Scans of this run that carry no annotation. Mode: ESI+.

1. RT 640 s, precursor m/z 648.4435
81.036=3
117.095=7
157.123=2
175.135=7
186.127=3
233.178=3
313.198=2
331.208=3
351.228=2
371.238=3
380.245=5
389.253=8
400.264=2
409.268=7
409.771=3
429.279=4
438.290=7
447.292=10
448.297=4
467.312=7
467.813=2
496.332=6
496.833=3
505.335=8
506.339=3
525.352=4
554.374=3
563.378=7
621.420=11
622.425=2
645.672=2
646.426=3
646.937=2
648.443=100

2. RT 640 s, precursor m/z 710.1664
87.048=31
99.085=47
117.095=100
133.089=48
157.127=46
175.137=44
233.179=40
359.223=36
371.240=35
380.244=33
388.241=43
389.252=59
405.245=31
409.267=39
438.292=38
446.288=36
446.793=44
447.298=69
463.290=45
467.309=45
467.815=32
475.309=35
475.806=42
482.318=43
504.329=49
505.334=42
563.375=30
579.378=37
593.388=42
621.426=61
679.466=55
695.454=59
707.154=31
707.470=33

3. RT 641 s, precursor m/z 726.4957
117.095=8
133.090=5
175.136=6
233.180=3
313.201=4
389.251=8
391.231=3
410.261=7
438.289=4
439.279=5
447.293=7
453.298=3
467.300=3
467.812=5
468.300=6
496.333=5
496.833=4
497.319=5
497.829=4
504.324=4
505.335=6
507.318=4
525.352=5
525.854=4
526.340=5
555.367=6
555.864=4
563.379=5
613.914=4
621.414=6
623.405=4
642.427=4
679.453=6
724.493=5
724.987=18
726.492=100

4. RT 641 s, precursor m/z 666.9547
87.048=7
117.094=10
157.126=6
158.967=5
175.137=17
226.957=5
389.247=6
409.266=5
410.256=6
438.287=7
438.793=6
439.282=7
467.311=6
468.296=5
482.313=6
496.331=9
518.338=6
525.359=7
525.857=7
526.343=7
555.361=5
563.372=5
569.380=7
583.888=5
623.400=6
642.428=7
648.109=15
648.446=15
648.782=5
663.124=22
663.455=100
663.788=47
663.948=6
664.120=18
664.446=8
666.954=66

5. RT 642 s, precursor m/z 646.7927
99.086=21
117.095=50
157.124=20
175.136=51
186.127=19
233.177=29
313.200=28
331.209=31
351.226=21
371.242=28
380.249=33
389.252=69
409.269=52
409.773=26
438.291=41
438.790=20
447.294=100
448.297=34
467.311=47
467.812=25
496.327=27
496.828=19
505.333=90
506.345=18
525.349=20
554.373=28
563.377=66
564.379=28
583.395=22
621.421=77
622.423=29
644.691=24
644.940=26

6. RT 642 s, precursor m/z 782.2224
87.048=34
99.085=28
115.080=32
117.095=100
157.123=55
175.135=86
186.128=34
233.176=38
331.211=29
351.224=26
380.248=42
389.255=45
409.266=96
438.291=92
438.790=37
447.294=90
467.310=65
467.810=61
496.329=84
496.835=48
505.331=51
525.355=83
525.855=37
554.375=33
554.877=27
563.374=56
583.392=46
583.898=25
584.393=26
612.412=29
621.423=63
679.466=78
680.471=30
726.491=28
737.503=80
738.497=28

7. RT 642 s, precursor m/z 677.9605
99.084=9
115.078=8
117.095=16
151.087=11
175.135=17
319.177=8
375.234=8
409.267=10
431.279=11
432.271=8
438.288=17
438.787=9
439.277=10
447.295=12
460.303=12
461.295=10
467.310=13
467.808=8
468.304=8
487.329=8
490.814=9
496.331=10
519.343=11
525.346=13
525.858=8
526.340=12
547.365=11
554.375=11
554.870=11
606.395=11
612.415=8
664.445=8
675.446=12
675.956=11
677.957=100

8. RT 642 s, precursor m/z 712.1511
81.036=5
99.084=10
115.080=6
117.094=17
175.138=10
186.129=6
233.176=10
380.246=5
380.750=5
388.243=8
389.249=9
405.243=7
409.269=6
417.267=12
419.258=6
438.288=9
446.290=13
446.785=5
447.293=12
463.287=6
467.311=7
475.306=7
504.331=9
505.333=10
521.330=7
562.371=10
562.868=8
563.375=8
579.372=6
621.420=9
637.413=5
679.459=9
695.455=13
709.481=5
710.472=5
712.151=100

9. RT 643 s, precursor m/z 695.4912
87.049=41
117.095=84
157.125=31
175.135=71
186.128=31
216.924=36
226.953=46
233.178=41
371.238=36
380.246=42
389.248=59
409.265=32
438.288=41
438.793=31
447.288=59
467.311=38
477.303=35
482.311=31
496.334=51
505.332=48
511.335=34
535.351=37
554.372=42
612.420=39
621.419=49
651.436=38
677.462=54
677.707=68
677.957=38
679.454=36
691.966=33
692.142=29
692.219=64
692.471=100
692.721=38
695.482=44

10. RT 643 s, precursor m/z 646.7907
87.048=24
117.094=80
157.107=24
157.123=27
175.137=39
233.178=30
313.198=34
331.214=24
351.227=27
371.241=26
380.247=51
380.749=31
389.253=83
409.266=45
409.771=27
438.285=71
438.793=41
447.293=92
467.301=46
467.812=26
496.329=31
496.833=22
505.332=82
525.351=40
561.357=21
563.379=79
621.418=100
622.425=30
623.423=21
644.432=30
644.684=36
644.933=35
645.186=23

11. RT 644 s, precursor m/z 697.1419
87.049=5
117.095=9
157.125=5
175.136=6
186.127=5
226.954=5
361.220=4
371.240=5
380.250=5
389.250=9
409.267=7
419.264=6
424.272=8
424.780=5
429.287=4
433.277=5
438.287=5
447.295=6
453.295=7
467.311=9
477.304=5
482.315=6
496.332=6
496.836=6
505.334=7
554.366=5
563.371=5
621.416=6
651.428=6
677.709=10
677.956=5
679.454=8
694.976=6
695.222=11
695.465=5
697.141=100

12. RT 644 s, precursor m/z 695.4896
87.049=32
108.089=32
115.079=26
117.095=67
157.125=34
175.136=79
216.926=36
226.954=41
233.176=32
366.235=27
389.254=42
395.255=35
409.272=29
419.263=30
447.293=78
453.289=31
467.309=34
482.314=37
496.326=35
505.333=36
511.333=27
525.350=29
525.849=27
563.374=48
583.396=26
593.384=48
621.421=49
677.456=47
677.704=40
677.963=37
679.465=30
691.968=45
692.223=51
692.466=100
692.719=46

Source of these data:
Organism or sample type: Mus musculus
Mass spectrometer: impact
Method: LC-MS C18 positive ESI, maXis Impact
Infection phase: post
Time: day 14 post-infection
Treatment: Trypanosoma cruzi infection (CL+Luc)
Extract: 50% methanol
Health: Chagas disease (infected)
Latitude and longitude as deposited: 32.84 N, 117.26 W
Material: feces
